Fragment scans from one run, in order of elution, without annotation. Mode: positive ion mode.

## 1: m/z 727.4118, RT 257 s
105.0693	0.029
108.0153	0.031
150.0601	0.044
171.1248	0.035
183.0014	0.029
217.0812	0.048
223.0602	0.031
232.1675	0.032
257.1166	0.054
263.1259	0.029
275.1225	0.037
287.1224	0.106
288.1283	0.047
291.1092	0.030
295.0857	0.031
328.6809	0.030
332.2147	0.029
336.9634	0.031
341.2039	0.041
357.2045	0.057
372.1405	0.044
373.1842	0.046
373.1935	0.039
374.1704	0.049
374.2000	0.032
375.2127	1.000
375.2630	0.031
376.2159	0.194
377.2189	0.044
379.2493	0.029
391.1714	0.035
408.7097	0.029
419.2365	0.075
495.0332	0.031
725.4027	0.044
727.4070	0.034

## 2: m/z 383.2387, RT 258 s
96.0864	0.085
97.0257	0.067
105.0367	0.092
105.0693	0.074
139.0356	0.085
169.0091	0.067
169.0461	0.126
172.1154	0.071
188.0313	0.077
223.1316	0.101
223.1703	0.088
227.0194	0.068
227.0584	0.137
239.0905	0.078
239.1121	0.073
240.1314	0.106
245.0828	0.129
253.0676	0.080
255.1196	0.142
267.1651	0.070
269.1333	0.300
281.1382	0.122
281.2073	0.081
291.1329	0.073
299.1960	0.073
301.2022	0.068
307.1878	0.071
317.2565	0.082
345.1640	0.073
365.2244	0.115
366.2258	0.101
380.2431	0.070
381.1846	0.080
381.2591	0.156
381.3375	0.081
383.2394	1.000

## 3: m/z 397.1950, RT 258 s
107.0494	0.291
111.0429	0.316
112.0489	0.207
119.1008	0.211
133.0630	0.361
137.0589	0.477
138.0636	0.214
141.0495	0.281
149.0600	0.239
151.1113	0.351
159.1020	0.302
164.0758	0.270
169.0350	0.246
175.1445	0.200
178.9982	0.197
180.0997	0.203
185.0927	0.211
187.0354	0.221
199.0850	0.200
211.1024	0.221
219.1388	0.281
232.1068	0.225
233.1177	0.274
233.1542	0.200
235.0606	0.197
253.0755	0.347
263.1366	0.218
274.1462	0.200
279.1783	0.218
287.2034	0.383
289.2207	0.218
297.1782	0.211
315.1932	0.225
377.2309	0.256
379.1762	0.358
397.1910	1.000

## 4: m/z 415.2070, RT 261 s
107.0431	0.273
113.0560	0.290
117.0698	0.267
119.0879	0.375
125.0645	0.301
135.0802	0.290
135.1126	0.335
137.0630	0.312
139.1119	0.301
145.9767	0.295
147.0729	0.284
155.0869	0.301
157.0887	0.358
165.0458	0.267
169.0142	0.301
173.0959	0.284
187.0968	0.347
197.0998	0.284
205.1242	0.312
211.0559	0.273
218.1086	0.341
219.0532	0.307
221.1497	0.330
253.0674	0.301
256.1416	0.301
257.1095	0.318
272.1393	0.409
291.1142	0.312
301.1584	0.290
314.1724	0.364
327.1308	0.312
361.2740	0.312
367.2379	0.284
373.2333	0.301
375.1797	0.290
415.2075	1.000

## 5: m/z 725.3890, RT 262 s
132.9925	0.042
150.0643	0.036
151.0397	0.044
185.0479	0.039
187.1069	0.041
203.0570	0.035
224.0987	0.035
229.1595	0.038
231.0974	0.050
246.1272	0.035
247.0567	0.085
263.1042	0.044
280.0500	0.041
299.1980	0.062
320.2020	0.039
331.2005	0.052
355.1937	0.054
357.2020	0.049
362.1635	0.041
366.2164	0.038
373.1806	0.080
374.2018	0.053
375.2126	1.000
376.2165	0.288
379.2542	0.036
391.1786	0.051
392.1867	0.048
401.2336	0.037
403.2472	0.048
414.2053	0.039
415.2190	0.035
419.2341	0.111
420.2332	0.041
482.2123	0.035
509.1615	0.036
599.2580	0.044

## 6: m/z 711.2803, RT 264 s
137.9807	0.104
180.1027	0.095
202.1000	0.098
230.1585	0.165
245.1799	0.106
278.1620	0.093
299.2012	0.147
303.0025	0.108
303.1256	0.095
311.1114	0.106
314.2367	0.113
331.1471	0.100
337.1576	0.104
348.2146	0.108
352.2374	0.095
357.2043	0.540
358.2047	0.106
359.2165	0.557
361.2201	0.132
361.2589	0.095
367.1359	0.095
372.2180	0.111
373.1940	0.174
375.2124	0.184
376.2216	0.154
383.2380	0.135
394.2066	0.106
408.2241	0.093
419.1823	0.137
419.2401	0.204
491.7712	0.100
514.2036	0.135
566.2299	0.093
661.8658	0.132
709.4371	0.093
711.2822	1.000

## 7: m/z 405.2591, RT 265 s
86.9521	0.027
97.0632	0.026
143.0486	0.025
149.0109	0.029
150.0648	0.024
151.0392	0.032
155.1048	0.034
174.0878	0.024
175.0766	0.029
189.0611	0.027
192.9839	0.025
203.0181	0.024
213.0712	0.026
217.0994	0.027
226.1003	0.029
239.1589	0.029
242.1013	0.033
266.1193	0.024
273.0868	0.026
277.0845	0.027
278.1457	0.026
318.6558	0.025
326.1464	0.026
327.1609	0.031
342.2130	0.027
349.2520	0.028
357.2075	0.034
362.6689	0.032
373.1790	0.025
376.7209	0.034
381.2389	0.029
388.3487	0.026
389.1422	0.024
402.2346	0.069
403.2459	0.606
405.2614	1.000

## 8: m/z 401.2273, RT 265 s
99.0440	0.074
119.0838	0.129
131.0833	0.074
133.9934	0.073
142.0814	0.078
157.0843	0.073
159.1139	0.073
164.0678	0.081
167.0798	0.099
168.0897	0.074
177.0468	0.079
181.0107	0.076
191.1385	0.081
197.1201	0.074
235.1925	0.105
237.0367	0.073
237.1133	0.084
239.1405	0.079
240.1141	0.076
241.1917	0.119
271.0448	0.079
291.1100	0.079
301.1660	0.087
303.1554	0.073
314.2025	0.073
321.2334	0.076
326.2219	0.081
342.2241	0.096
346.2382	0.074
365.2700	0.079
373.1662	0.120
381.2156	0.087
383.2196	0.074
385.2413	0.147
399.2137	0.239
401.2306	1.000

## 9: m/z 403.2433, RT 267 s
125.0558	0.023
134.0092	0.023
140.0716	0.026
143.0833	0.026
146.1165	0.036
149.0665	0.031
160.9845	0.026
173.1171	0.031
185.0184	0.037
194.1410	0.024
206.0692	0.028
216.1000	0.041
218.0384	0.027
223.0663	0.027
229.1357	0.023
234.1035	0.032
235.0241	0.026
239.1738	0.023
261.1002	0.024
265.1488	0.023
269.1731	0.031
276.1273	0.026
289.1464	0.024
303.0681	0.023
313.0450	0.023
313.1083	0.027
339.1822	0.024
345.0422	0.029
345.9782	0.023
348.1920	0.024
355.1906	0.033
369.0066	0.032
385.2288	0.057
401.2273	0.274
401.3082	0.036
403.2446	1.000

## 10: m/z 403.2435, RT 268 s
91.0583	0.053
105.0672	0.036
114.0572	0.036
129.0739	0.042
129.1191	0.033
133.1212	0.032
142.0773	0.033
156.0602	0.040
159.0105	0.040
161.0954	0.045
163.1431	0.035
164.1412	0.035
175.0261	0.043
178.0594	0.049
194.0936	0.047
195.1655	0.034
203.1536	0.051
205.0103	0.041
205.1899	0.045
214.0158	0.032
221.1144	0.033
226.1206	0.040
229.1295	0.041
239.1736	0.037
244.1116	0.033
249.0215	0.072
257.1015	0.033
267.1097	0.032
275.0862	0.044
304.1533	0.049
325.1756	0.037
384.2219	0.035
385.2706	0.036
389.1323	0.034
401.2272	0.223
403.2452	1.000

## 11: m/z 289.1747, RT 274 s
105.0674	0.041
117.0679	0.056
122.0713	0.040
123.0077	0.050
147.0757	0.046
153.0934	0.070
160.1277	0.050
161.1286	0.051
163.0774	0.045
174.0456	0.042
175.1449	0.046
191.0640	0.055
202.0661	0.052
209.0142	0.046
212.1045	0.051
215.0686	0.045
225.0836	0.041
231.0047	0.049
240.1046	0.042
242.2188	0.069
245.0490	0.065
247.0690	0.054
247.0909	0.048
253.1155	0.042
257.0701	0.057
257.1148	0.042
265.1393	0.044
270.0413	0.121
271.1100	0.048
273.1819	0.041
273.2197	0.045
276.9186	0.043
283.0833	0.042
287.1464	0.041
287.2039	0.046
289.1768	1.000

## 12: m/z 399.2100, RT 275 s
91.0528	0.446
96.0910	0.469
98.0678	0.369
109.0627	0.415
109.0981	0.400
121.0990	0.377
131.0877	0.654
134.1154	0.415
137.0587	0.423
137.0937	0.392
143.0723	0.423
149.0933	0.692
151.0806	0.400
154.1344	0.408
161.0604	0.415
161.1286	0.469
172.0974	0.385
173.0124	0.377
179.0670	0.516
181.0860	0.400
190.0803	0.377
191.1163	0.485
193.0860	0.461
206.1237	0.408
207.1149	0.461
209.1174	0.469
239.1248	0.454
269.0852	0.377
270.0857	0.385
308.1484	0.508
315.1924	0.516
320.9298	0.438
327.2397	0.392
394.2066	0.377
397.1849	1.000
399.2141	0.961

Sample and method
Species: Cyanobacteria
Instrument: maXis
Preparation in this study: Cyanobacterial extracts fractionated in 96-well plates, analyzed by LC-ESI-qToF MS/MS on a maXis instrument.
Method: LC-ESI-qToF MS/MS, maXis
Dataset: Cyanobacteria
